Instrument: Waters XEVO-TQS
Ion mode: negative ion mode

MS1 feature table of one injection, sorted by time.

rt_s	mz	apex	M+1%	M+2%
559	253.500	1.2e7	-	-
559	258.111	1.2e7	-	-
559	257.983	1.2e7	-	-
559	254.141	1.2e7	-	-
559	253.372	1.2e7	-	-
559	256.254	1.1e7	-	-
559	137.208	1.1e7	-	-
559	257.919	1.1e7	-	-
559	257.406	1.1e7	-	-
559	254.077	1.0e7	-	-
559	258.175	9.2e6	-	-
559	278.730	8.2e6	-	-
559	253.308	8.0e6	-	-
559	132.277	7.8e6	-	-
559	257.278	7.7e6	-	-
559	278.858	6.8e6	-	-
559	258.239	6.2e6	-	-
559	276.745	6.0e6	-	-
559	278.794	5.9e6	-	-
559	322.720	5.3e6	-	-
559	322.848	4.9e6	-	-
559	322.784	4.7e6	-	-
559	322.528	4.7e6	-	-
561	237.107	1.3e7	-	-
561	257.663	1.3e7	-	-
561	237.043	1.3e7	-	-
561	253.436	1.3e7	-	-
561	234.226	1.2e7	-	-
561	236.339	1.2e7	-	-
561	233.329	1.1e7	-	-
561	334.694	8.6e6	-	-
561	330.916	8.5e6	-	-
561	231.280	8.5e6	-	-
561	236.275	8.4e6	-	-
561	333.093	7.6e6	-	-
561	331.044	6.8e6	-	-
561	335.014	6.4e6	-	-
561	235.378	6.1e6	-	-
561	276.617	6.0e6	-	-
561	231.344	5.9e6	-	-
561	237.300	4.4e6	-	-
561	324.321	3.9e6	-	-
563	236.979	1.4e7	-	-
563	332.453	1.3e7	-	-
563	146.750	1.3e7	-	-
563	160.198	1.2e7	-	-
563	257.342	1.2e7	-	-
563	159.430	1.2e7	-	-
563	146.686	1.2e7	-	-
563	147.070	1.2e7	-	-
563	146.878	1.2e7	-	-
563	146.558	1.2e7	-	-
563	161.671	1.1e7	-	-
563	147.198	1.1e7	-	-
563	146.622	1.1e7	-	-
563	159.494	1.1e7	-	-
563	332.773	1.0e7	-	-
563	161.799	1.0e7	-	-
563	332.645	9.9e6	-	-
563	162.056	9.9e6	-	-
563	162.184	9.7e6	-	-
563	237.171	9.3e6	-	-
563	332.965	9.2e6	-	-
563	259.776	9.2e6	-	-
563	332.837	8.7e6	-	-
563	259.904	8.6e6	-	-
563	259.456	8.5e6	-	-
563	161.607	8.5e6	-	-
563	162.120	8.3e6	-	-
563	259.712	8.2e6	-	-
563	161.479	8.0e6	-	-
563	160.262	8.0e6	-	-
563	260.032	7.4e6	-	-
563	332.261	7.4e6	-	-
563	332.197	7.4e6	-	-
563	233.393	6.7e6	-	-
563	259.968	6.1e6	-	-
563	259.392	6.1e6	-	-
563	160.327	6.0e6	-	-
563	240.693	5.9e6	-	-
563	334.310	5.8e6	-	-
563	241.206	5.8e6	-	-
563	234.162	5.6e6	-	-
563	241.270	5.1e6	-	-
563	335.078	4.6e6	-	-
563	240.821	4.5e6	-	-
563	328.355	4.4e6	-	-
563	322.464	4.0e6	-	-
565	161.927	1.2e7	-	-
565	332.517	1.1e7	-	-
565	330.788	1.1e7	-	-
565	161.543	1.1e7	-	-
565	332.389	1.0e7	-	-
565	161.992	9.9e6	-	-
565	159.366	9.2e6	-	-
565	161.735	9.2e6	-	-
565	161.863	8.7e6	-	-
565	259.840	8.4e6	-	-
565	259.648	8.2e6	-	-
565	334.566	7.7e6	-	-
565	334.886	6.9e6	-	-
565	331.108	6.8e6	-	-
565	223.468	5.3e6	-	-
565	236.211	5.0e6	-	-
565	241.078	4.6e6	-	-
565	328.547	3.9e6	-	-
567	330.596	9.7e6	-	-
571	205.666	8.3e6	-	-
571	205.986	6.9e6	-	-
571	206.050	6.6e6	-	-
571	205.474	6.1e6	-	-
571	205.602	6.0e6	-	-
571	206.114	5.6e6	-	-
571	205.922	5.5e6	-	-
571	205.538	5.3e6	-	-
571	203.616	5.0e6	-	-
571	204.065	4.9e6	-	-
571	203.873	4.7e6	-	-
571	204.001	4.6e6	-	-
571	205.730	4.4e6	-	-
571	224.108	3.6e6	-	-
571	205.345	3.5e6	-	-
571	294.418	3.4e6	-	-
571	207.843	3.4e6	-	-
571	208.035	3.3e6	-	-
571	207.715	3.0e6	-	-
571	294.546	3.0e6	-	-
571	207.907	2.9e6	-	-
571	294.482	2.6e6	-	-
571	223.724	2.5e6	-	-
571	297.043	2.4e6	-	-
571	296.787	2.4e6	-	-
571	238.708	2.2e6	-	-
571	223.788	1.9e6	-	-
573	205.794	8.9e6	-	-
573	203.745	4.8e6	-	-
573	203.552	4.7e6	-	-
573	203.937	4.6e6	-	-
573	203.488	4.1e6	-	-
573	297.235	3.6e6	-	-
573	206.306	3.6e6	-	-
573	203.680	3.5e6	-	-
573	203.424	3.4e6	-	-
573	203.809	3.4e6	-	-
573	313.628	2.2e6	-	-
573	293.009	2.0e6	-	-
573	297.427	1.8e6	-	-
575	206.242	3.8e6	-	-
575	207.779	2.7e6	-	-
575	238.132	2.4e6	-	-
575	207.523	2.3e6	-	-
575	207.395	2.2e6	-	-
575	237.748	1.8e6	-	-
575	189.912	1.6e6	-	-
579	172.686	2.9e6	-	-
579	255.165	2.1e6	-	-
585	283.084	3.2e6	-	-
585	147.134	1.7e6	-	-
